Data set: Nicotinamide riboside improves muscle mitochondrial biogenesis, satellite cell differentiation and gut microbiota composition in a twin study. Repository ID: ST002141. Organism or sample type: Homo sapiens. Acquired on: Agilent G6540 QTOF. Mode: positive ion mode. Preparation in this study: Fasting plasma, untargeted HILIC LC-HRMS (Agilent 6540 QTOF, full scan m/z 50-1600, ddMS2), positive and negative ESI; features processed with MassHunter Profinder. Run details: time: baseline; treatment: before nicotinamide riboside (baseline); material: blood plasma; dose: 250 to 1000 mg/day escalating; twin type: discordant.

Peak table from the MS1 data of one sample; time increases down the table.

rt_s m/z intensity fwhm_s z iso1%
702 228.230 6.1e2 12 - -
702 566.568 6.1e2 16 - -
702 454.379 5.3e2 6 - -
702 272.187 4.5e2 9 - -
703 142.122 5.3e2 27 - -
703 123.055 4.6e2 12 - -
703 144.137 4.0e2 4 - -
703 300.203 7.1e2 16 - -
703 322.281 6.6e2 5 - -
703 110.060 4.9e2 16 - -
703 542.435 4.4e2 9 - -
703 426.369 4.1e2 9 - -
704 440.382 6.8e2 14 - -
704 280.239 6.6e2 13 - -
704 211.172 5.9e2 12 - -
704 371.331 5.2e2 4 - -
704 528.425 4.8e2 4 - -
704 124.039 4.4e2 7 - -
705 498.414 5.6e2 2 - -
705 267.228 3.9e2 10 - -
705 152.117 6.9e2 24 - -
705 133.078 5.6e2 23 - -
705 107.070 5.0e2 12 - -
705 283.280 4.9e2 3 - -
706 294.257 5.4e2 10 - -
706 111.055 5.3e2 27 - -
706 452.355 4.3e2 7 - -
706 422.353 4.0e2 9 - -
706 182.984 6.7e2 4 - -
706 209.160 5.6e2 3 - -
706 149.023 5.3e2 4 - -
706 197.155 4.8e2 4 - -
706 172.134 4.4e2 24 - -
707 333.302 7.9e2 9 - -
707 242.220 7.6e2 8 - -
707 243.207 7.5e2 12 - -
707 547.399 6.5e2 49 - -
707 354.335 5.9e2 7 - -
707 453.347 5.0e2 7 - -
708 165.111 5.4e2 4 - -
708 150.076 5.4e2 21 - -
708 295.224 4.6e2 5 - -
708 214.181 1.2e3 9 - -
708 422.346 4.5e2 8 - -
708 364.140 4.0e2 10 - -
709 92.933 5.3e2 37 - -
709 256.227 4.5e2 11 - -
709 201.103 4.5e2 10 - -
709 440.355 4.3e2 9 - -
709 211.108 4.1e2 3 - -
709 90.935 9.8e2 10 - -
709 290.283 6.0e2 9 - -
709 408.329 5.4e2 7 - -
709 341.134 4.2e2 14 - -
710 272.259 6.1e2 11 - -
710 83.061 6.1e2 3 - -
711 257.221 9.0e2 8 - -
711 167.154 6.6e2 4 - -
711 325.204 6.6e2 7 - -
711 89.060 6.1e2 21 - -
711 437.371 5.5e2 8 - -
711 155.117 5.2e2 13 - -
711 127.087 4.7e2 11 - -
712 385.351 1.1e3 18 - -
712 226.123 5.0e2 27 - -
712 347.318 4.6e2 6 - -
712 196.127 4.4e2 4 - -
713 251.155 7.1e2 6 - -
713 208.170 5.9e2 9 - -
713 343.299 4.8e2 7 - -
713 410.349 5.1e2 21 - -
713 124.039 5.0e2 5 - -
713 185.164 4.9e2 9 - -
713 152.101 4.9e2 9 - -
713 121.088 4.3e2 9 - -
714 174.127 5.0e2 24 - -
714 163.129 4.0e2 3 - -
714 243.209 8.8e2 2 - -
714 213.143 7.4e2 13 - -
714 372.344 5.1e2 13 - -
714 306.277 4.8e2 8 - -
714 369.347 4.8e2 27 - -
715 283.176 7.1e2 11 - -
715 601.476 5.3e2 12 - -
715 141.101 4.4e2 32 - -
715 228.232 4.4e2 7 - -
716 365.345 7.5e2 6 - -
716 309.224 4.9e2 8 - -
716 453.344 4.8e2 14 - -
716 290.287 4.2e2 4 - -
716 277.197 6.4e2 6 - -
716 209.163 5.7e2 5 - -
716 164.143 5.1e2 13 - -
716 133.076 4.7e2 10 - -
716 421.355 4.6e2 3 - -
716 528.422 4.3e2 6 - -
717 318.023 4.9e2 4 - -
717 185.166 4.6e2 4 - -
717 498.400 4.1e2 8 - -
717 199.180 5.1e2 9 - -
